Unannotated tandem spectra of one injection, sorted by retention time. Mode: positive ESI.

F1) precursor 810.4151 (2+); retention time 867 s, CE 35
1222.5491 5
1221.5315 7
1165.5472 13
1164.4797 20
1066.3569 4
1065.4313 8
802.4631 9
801.7672 23
788.6275 9
787.8777 11
737.5156 22
736.5522 100
723.5966 4
722.6387 14
681.0484 13
680.0565 52
666.5342 7
665.8265 6

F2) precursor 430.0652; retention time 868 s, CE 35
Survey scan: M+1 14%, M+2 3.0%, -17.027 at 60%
413.0329 23
412.2877 15
349.8047 100
348.8200 9
333.0437 21
332.4142 6
259.7117 32
258.9463 5
188.0024 7
180.1336 67

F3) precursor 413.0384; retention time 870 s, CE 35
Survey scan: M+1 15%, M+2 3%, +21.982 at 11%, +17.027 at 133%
403.7323 3
400.9560 4
400.0063 3
396.1559 3
394.8365 14
376.8701 5
374.8111 6
358.9986 12
353.2779 2
344.0717 6
332.8654 100
332.1092 19
315.0366 12
296.8332 15
225.0545 7
171.0902 94
152.9812 11
127.0393 4

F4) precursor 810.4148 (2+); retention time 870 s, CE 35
1222.4636 9
1221.4379 7
1166.5112 7
1165.4940 23
1164.3872 18
1066.4888 10
1065.4524 11
802.5515 40
801.8361 47
793.6559 9
788.5034 20
737.0355 100
736.3135 49
723.1401 12
722.3967 8
680.9837 15
680.1108 67
666.1886 16

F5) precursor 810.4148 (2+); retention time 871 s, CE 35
1222.5579 7
1221.5549 14
1166.4415 7
1165.4768 18
1164.4755 28
1066.4749 7
1065.4036 12
994.4333 7
801.7328 21
793.2296 8
789.1469 6
788.0656 28
737.0527 73
736.3809 100
722.6221 18
681.0308 17
680.0543 81
666.0912 19

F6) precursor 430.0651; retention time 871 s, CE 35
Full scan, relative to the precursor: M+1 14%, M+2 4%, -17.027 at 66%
412.7203 25
411.0759 4
349.8398 100
349.0140 16
333.1149 9
269.7626 3
187.9291 8
180.1122 78

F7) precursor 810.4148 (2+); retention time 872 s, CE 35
1222.5645 5
1221.5311 8
1166.4672 5
1165.4536 11
1164.4941 19
1065.3577 8
802.5490 6
801.7743 23
793.2111 7
788.6000 10
787.8492 9
737.5485 23
736.5378 100
723.0807 7
722.3195 5
681.0359 11
680.0632 45
666.0538 13

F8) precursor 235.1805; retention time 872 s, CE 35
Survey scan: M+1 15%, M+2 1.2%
218.0366 2
166.1630 12
87.0717 52
86.0534 100

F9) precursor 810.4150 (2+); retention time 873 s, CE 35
1222.4993 8
1221.4866 14
1165.5125 17
1164.4156 31
1065.4353 13
802.4604 15
801.8102 45
793.2034 10
788.2536 29
738.0590 8
737.0792 100
736.3348 95
723.0871 13
722.3826 13
681.0515 19
680.0684 86
666.5767 13
665.8931 12

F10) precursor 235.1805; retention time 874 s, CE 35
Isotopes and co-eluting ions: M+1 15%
218.0661 2
166.1387 13
87.0577 57
86.0529 100

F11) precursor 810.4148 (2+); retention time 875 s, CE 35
1222.4884 11
1221.5281 16
1165.4646 20
1164.4653 32
1066.4468 9
1065.4762 14
801.7652 22
793.1224 14
788.0696 25
737.9523 9
737.0358 91
736.3987 100
728.1542 10
723.1373 11
722.4235 15
681.0490 19
680.0380 88
666.0768 22

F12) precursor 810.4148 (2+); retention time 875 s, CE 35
1222.5347 8
1221.4814 12
1165.4993 18
1164.4431 31
1065.4169 12
802.5540 10
801.7919 39
794.1267 8
793.1644 9
788.6418 14
787.9311 17
737.0635 93
736.3688 100
723.0317 10
722.3109 10
681.0895 19
680.0782 84
666.1044 21

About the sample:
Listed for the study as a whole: Jatropha curcas, blank sample
Acquired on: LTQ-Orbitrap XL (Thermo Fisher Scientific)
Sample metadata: organism: Jatropha curcas; dev stage: stage 3; isolate: KDRI2022_SE15_JC0003
Project: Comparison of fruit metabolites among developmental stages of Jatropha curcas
